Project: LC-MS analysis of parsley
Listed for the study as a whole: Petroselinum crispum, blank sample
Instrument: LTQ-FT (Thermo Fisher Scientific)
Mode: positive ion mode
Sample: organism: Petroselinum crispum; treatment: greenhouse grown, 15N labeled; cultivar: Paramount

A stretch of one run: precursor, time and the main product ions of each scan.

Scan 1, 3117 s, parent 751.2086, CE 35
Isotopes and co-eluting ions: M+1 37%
271.125, 62%
433.122, 7%
503.197, 4%
519.124, 100%

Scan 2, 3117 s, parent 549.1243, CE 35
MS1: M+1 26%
301.082, 100%
463.127, 5%

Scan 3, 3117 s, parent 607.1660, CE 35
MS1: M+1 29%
271.093, 100%
475.066, 64%

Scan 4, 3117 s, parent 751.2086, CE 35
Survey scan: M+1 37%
271.070, 77%
272.041, 40%
433.011, 6%
434.172, 6%
503.152, 5%
504.173, 5%
519.117, 97%
520.054, 100%
666.149, 4%
734.158, 5%

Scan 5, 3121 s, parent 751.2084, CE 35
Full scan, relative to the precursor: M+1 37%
271.106, 67%
433.115, 7%
503.188, 4%
519.060, 100%

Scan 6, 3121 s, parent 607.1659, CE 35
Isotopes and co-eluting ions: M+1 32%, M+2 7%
271.107, 100%
475.044, 68%

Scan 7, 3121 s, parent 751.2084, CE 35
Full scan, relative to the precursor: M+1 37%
271.082, 69%
272.111, 41%
433.024, 5%
434.112, 8%
504.155, 5%
519.147, 75%
520.109, 100%

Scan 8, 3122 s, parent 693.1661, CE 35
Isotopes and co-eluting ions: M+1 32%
271.081, 100%
519.104, 33%
607.082, 15%

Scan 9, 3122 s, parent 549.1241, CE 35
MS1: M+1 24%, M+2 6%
301.094, 100%

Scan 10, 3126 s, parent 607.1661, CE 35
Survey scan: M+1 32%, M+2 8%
271.087, 100%
475.054, 64%

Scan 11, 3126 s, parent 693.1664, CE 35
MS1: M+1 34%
271.069, 100%
519.100, 36%
607.040, 14%

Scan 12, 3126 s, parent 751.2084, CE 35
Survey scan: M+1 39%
271.055, 82%
272.172, 39%
433.038, 7%
434.177, 8%
503.260, 5%
504.184, 5%
519.100, 89%
520.121, 100%

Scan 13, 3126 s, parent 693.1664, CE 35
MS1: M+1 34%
271.059, 100%
272.073, 6%
519.090, 35%
607.049, 16%

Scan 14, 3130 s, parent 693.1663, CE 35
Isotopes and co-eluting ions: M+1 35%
271.044, 100%
519.129, 33%
607.069, 13%

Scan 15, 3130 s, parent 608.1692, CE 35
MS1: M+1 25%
271.035, 94%
272.073, 98%
404.253, 4%
475.049, 27%
476.097, 100%

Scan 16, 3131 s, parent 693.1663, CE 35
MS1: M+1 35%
271.066, 100%
272.185, 4%
519.113, 34%
607.045, 15%

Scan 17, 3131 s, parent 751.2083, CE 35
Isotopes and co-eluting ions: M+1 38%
271.066, 55%
272.050, 39%
273.080, 23%
434.073, 5%
435.015, 5%
505.300, 6%
519.114, 27%
520.140, 51%
521.112, 100%
667.118, 4%

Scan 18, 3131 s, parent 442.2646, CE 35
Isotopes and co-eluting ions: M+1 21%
144.914, 8%
205.103, 5%
258.791, 23%
292.910, 54%
295.001, 100%
310.212, 6%
328.207, 4%
410.115, 4%
423.685, 8%
424.458, 58%
425.319, 5%
433.223, 6%

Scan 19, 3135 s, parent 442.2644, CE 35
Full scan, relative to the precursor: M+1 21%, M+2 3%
145.051, 10%
149.926, 7%
162.816, 25%
164.998, 7%
205.120, 14%
225.185, 7%
257.909, 13%
270.164, 7%
293.042, 53%
294.992, 100%
296.355, 18%
309.365, 8%
315.208, 8%
368.041, 8%
383.326, 15%
398.240, 22%
407.015, 11%
413.919, 7%
415.340, 15%
424.299, 99%
424.938, 35%
428.355, 9%

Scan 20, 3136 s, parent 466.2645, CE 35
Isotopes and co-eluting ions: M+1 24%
240.962, 12%
251.219, 7%
254.064, 5%
258.312, 28%
258.983, 44%
268.970, 7%
287.144, 14%
290.116, 6%
293.796, 6%
294.940, 100%
317.032, 15%
318.250, 7%
330.026, 12%
380.203, 5%
402.404, 5%
404.302, 5%
421.474, 14%
422.329, 45%
448.476, 19%
449.176, 23%
457.061, 7%
457.861, 18%

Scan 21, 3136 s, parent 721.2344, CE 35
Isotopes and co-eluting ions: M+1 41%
271.041, 100%
433.088, 42%
559.124, 8%

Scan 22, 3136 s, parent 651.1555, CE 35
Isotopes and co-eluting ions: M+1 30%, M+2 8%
271.087, 100%
272.110, 80%
434.084, 5%
519.026, 31%
520.117, 79%
565.277, 4%
566.174, 7%

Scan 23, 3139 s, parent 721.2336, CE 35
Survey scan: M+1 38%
271.025, 100%
433.020, 42%
559.223, 8%

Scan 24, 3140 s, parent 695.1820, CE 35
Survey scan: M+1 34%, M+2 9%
299.139, 6%
315.111, 100%
316.126, 6%
563.126, 41%
609.026, 8%

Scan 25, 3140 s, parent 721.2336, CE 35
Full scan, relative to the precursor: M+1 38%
271.019, 100%
272.057, 32%
433.040, 50%
434.094, 21%
559.207, 11%
560.164, 8%

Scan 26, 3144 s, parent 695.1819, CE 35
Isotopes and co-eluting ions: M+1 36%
299.094, 6%
315.137, 100%
563.041, 40%
609.182, 6%

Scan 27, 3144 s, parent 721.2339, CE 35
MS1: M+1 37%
271.053, 100%
433.013, 43%
559.205, 8%

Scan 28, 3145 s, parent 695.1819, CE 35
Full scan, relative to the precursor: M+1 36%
299.114, 6%
315.136, 100%
316.151, 8%
477.062, 4%
563.128, 38%
564.138, 4%
609.018, 8%

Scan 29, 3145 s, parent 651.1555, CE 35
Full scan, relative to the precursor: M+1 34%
271.044, 100%
433.157, 4%
519.094, 58%
565.136, 5%

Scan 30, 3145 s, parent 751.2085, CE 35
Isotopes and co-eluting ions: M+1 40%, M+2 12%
271.121, 88%
433.155, 4%
503.171, 9%
519.090, 100%

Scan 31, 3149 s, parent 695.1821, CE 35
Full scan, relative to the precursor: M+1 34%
299.138, 5%
315.163, 100%
316.178, 6%
477.107, 4%
563.081, 41%
608.982, 8%

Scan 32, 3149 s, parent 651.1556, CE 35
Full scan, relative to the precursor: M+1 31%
271.090, 100%
433.163, 5%
519.104, 60%
565.132, 5%

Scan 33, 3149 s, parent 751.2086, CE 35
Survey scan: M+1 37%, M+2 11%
271.095, 91%
503.211, 10%
519.033, 100%

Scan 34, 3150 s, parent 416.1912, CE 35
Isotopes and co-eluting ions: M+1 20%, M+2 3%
133.083, 100%
162.994, 12%
177.016, 12%
236.222, 11%
236.984, 9%
284.056, 17%
303.246, 8%
308.979, 11%
335.041, 13%
339.366, 11%
342.278, 9%
353.031, 14%
357.052, 12%
365.447, 11%
370.279, 9%
371.110, 9%
372.679, 11%
387.211, 8%
397.317, 29%
398.372, 90%
399.297, 68%
407.340, 9%

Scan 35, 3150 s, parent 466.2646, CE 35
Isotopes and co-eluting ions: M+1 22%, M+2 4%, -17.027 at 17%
154.917, 22%
163.110, 14%
173.126, 18%
203.233, 9%
233.073, 18%
235.092, 12%
251.202, 20%
256.856, 24%
263.241, 7%
269.040, 19%
287.137, 100%
294.842, 33%
298.031, 8%
317.068, 48%
318.131, 10%
334.235, 11%
404.766, 11%
419.703, 16%
422.399, 31%
438.411, 10%
449.097, 22%
457.195, 12%

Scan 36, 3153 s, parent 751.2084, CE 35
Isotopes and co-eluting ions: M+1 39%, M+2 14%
271.075, 95%
503.283, 9%
519.077, 100%

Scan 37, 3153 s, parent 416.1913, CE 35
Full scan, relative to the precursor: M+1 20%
133.051, 100%
167.152, 6%
177.139, 14%
209.200, 7%
230.959, 6%
244.276, 10%
264.962, 6%
295.191, 35%
309.064, 20%
327.968, 22%
345.097, 10%
350.405, 23%
351.916, 7%
354.149, 9%
369.952, 15%
371.430, 6%
386.236, 12%
389.169, 20%
397.467, 56%
398.248, 36%
399.159, 35%
401.326, 11%

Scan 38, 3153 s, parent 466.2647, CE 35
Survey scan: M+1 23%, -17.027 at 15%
173.019, 30%
187.185, 8%
190.968, 6%
221.013, 8%
233.242, 7%
251.153, 22%
257.201, 17%
258.864, 25%
267.988, 6%
269.201, 6%
287.102, 100%
295.011, 27%
305.216, 8%
317.144, 27%
378.217, 7%
407.929, 10%
409.175, 15%
422.476, 11%
439.338, 6%
448.133, 9%
449.250, 25%
458.073, 6%

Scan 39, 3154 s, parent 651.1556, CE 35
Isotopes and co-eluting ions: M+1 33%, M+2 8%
271.053, 100%
272.092, 59%
434.183, 4%
519.057, 40%
520.085, 57%
566.052, 7%

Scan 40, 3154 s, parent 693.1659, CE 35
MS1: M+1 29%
271.016, 100%
445.207, 5%
519.075, 29%

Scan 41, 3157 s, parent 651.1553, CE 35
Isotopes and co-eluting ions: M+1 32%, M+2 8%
271.094, 100%
272.073, 88%
434.139, 6%
519.105, 31%
520.149, 82%
566.066, 8%

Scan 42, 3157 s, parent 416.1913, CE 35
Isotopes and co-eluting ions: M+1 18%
151.065, 42%
154.060, 21%
177.054, 21%
190.067, 21%
209.240, 16%
248.738, 16%
270.174, 31%
277.286, 16%
279.246, 17%
282.275, 21%
332.172, 43%
334.669, 34%
342.124, 17%
363.331, 27%
370.059, 31%
372.277, 60%
381.432, 16%
383.876, 17%
397.351, 72%
398.114, 100%
399.132, 17%
406.714, 42%

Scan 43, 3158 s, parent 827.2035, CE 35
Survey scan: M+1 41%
271.068, 56%
291.137, 5%
433.139, 6%
519.070, 100%
579.144, 5%

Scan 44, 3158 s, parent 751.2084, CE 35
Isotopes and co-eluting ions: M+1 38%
233.073, 7%
271.077, 100%
272.081, 47%
433.059, 5%
503.054, 8%
504.166, 14%
519.064, 73%
520.103, 93%

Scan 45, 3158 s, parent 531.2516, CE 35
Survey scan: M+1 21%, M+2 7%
253.038, 5%
261.286, 19%
383.372, 6%
401.273, 7%
457.296, 7%
473.191, 71%
487.131, 5%
499.224, 10%
513.200, 100%

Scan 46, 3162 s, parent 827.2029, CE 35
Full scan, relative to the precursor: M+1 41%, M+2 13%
271.085, 60%
291.138, 4%
433.034, 8%
519.125, 100%
579.180, 6%

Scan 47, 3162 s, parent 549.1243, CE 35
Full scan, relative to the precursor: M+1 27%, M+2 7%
301.133, 100%
463.157, 5%

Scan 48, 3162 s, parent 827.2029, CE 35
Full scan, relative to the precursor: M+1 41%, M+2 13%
271.080, 63%
272.137, 39%
433.010, 6%
434.203, 7%
519.118, 63%
520.081, 100%
580.178, 7%
810.027, 5%

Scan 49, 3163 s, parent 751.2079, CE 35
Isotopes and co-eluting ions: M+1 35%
233.132, 9%
271.035, 100%
272.168, 54%
433.106, 7%
434.166, 6%
503.120, 11%
504.168, 8%
519.076, 79%
520.100, 84%
666.179, 5%

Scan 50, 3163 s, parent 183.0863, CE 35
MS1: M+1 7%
128.960, 10%
141.975, 6%
147.007, 56%
164.982, 100%

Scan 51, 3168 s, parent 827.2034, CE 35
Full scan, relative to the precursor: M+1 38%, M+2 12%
271.033, 54%
291.145, 4%
433.148, 7%
519.041, 100%
579.151, 5%

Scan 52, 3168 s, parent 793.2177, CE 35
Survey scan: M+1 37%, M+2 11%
271.038, 92%
433.055, 10%
519.088, 100%
545.257, 5%

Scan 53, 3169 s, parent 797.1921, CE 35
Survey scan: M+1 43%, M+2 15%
271.075, 53%
433.063, 6%
519.136, 100%
549.103, 5%

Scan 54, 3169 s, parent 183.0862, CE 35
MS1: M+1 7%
68.983, 4%
128.990, 9%
141.969, 6%
147.042, 56%
164.907, 100%

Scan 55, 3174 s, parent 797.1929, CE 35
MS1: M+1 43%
271.094, 57%
433.112, 6%
519.118, 100%
549.222, 4%

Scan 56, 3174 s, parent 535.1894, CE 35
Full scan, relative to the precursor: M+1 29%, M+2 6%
213.141, 5%
263.212, 15%
271.172, 14%
272.235, 16%
273.112, 10%
286.935, 44%
313.044, 8%
352.958, 5%
377.964, 5%
405.194, 12%
411.362, 4%
448.977, 18%
473.335, 5%
481.240, 5%
489.418, 4%
499.086, 7%
500.200, 11%
502.010, 5%
507.181, 8%
517.135, 100%
518.146, 23%

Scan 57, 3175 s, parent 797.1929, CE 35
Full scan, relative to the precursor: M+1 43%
261.064, 4%
271.065, 62%
272.083, 33%
433.023, 5%
434.137, 5%
519.119, 75%
520.090, 100%
549.297, 5%
550.211, 7%
652.163, 5%

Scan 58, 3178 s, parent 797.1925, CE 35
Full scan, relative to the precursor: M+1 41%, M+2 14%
271.131, 58%
433.150, 6%
519.120, 100%
549.226, 4%

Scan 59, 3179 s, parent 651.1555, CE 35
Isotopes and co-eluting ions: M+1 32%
271.060, 100%
433.050, 5%
519.087, 60%
564.992, 5%

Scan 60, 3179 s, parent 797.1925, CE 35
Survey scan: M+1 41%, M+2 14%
271.083, 60%
272.085, 36%
433.054, 6%
434.143, 5%
519.167, 66%
520.108, 100%
550.241, 7%
652.172, 6%

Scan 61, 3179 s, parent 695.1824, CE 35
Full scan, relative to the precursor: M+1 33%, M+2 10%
299.107, 7%
315.135, 100%
447.264, 4%
563.038, 46%

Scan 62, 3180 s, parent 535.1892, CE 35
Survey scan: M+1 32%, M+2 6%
188.856, 7%
249.152, 6%
254.768, 8%
263.045, 7%
270.942, 8%
273.128, 5%
287.131, 33%
322.869, 10%
353.103, 8%
355.164, 5%
373.036, 4%
401.425, 13%
405.085, 13%
457.373, 7%
491.324, 26%
499.385, 9%
505.482, 6%
507.404, 10%
508.243, 6%
517.099, 100%
518.098, 10%
520.477, 10%

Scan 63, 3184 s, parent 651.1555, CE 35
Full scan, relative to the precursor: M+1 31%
271.052, 100%
272.075, 80%
434.114, 6%
476.119, 4%
519.367, 45%
520.141, 58%
566.041, 8%
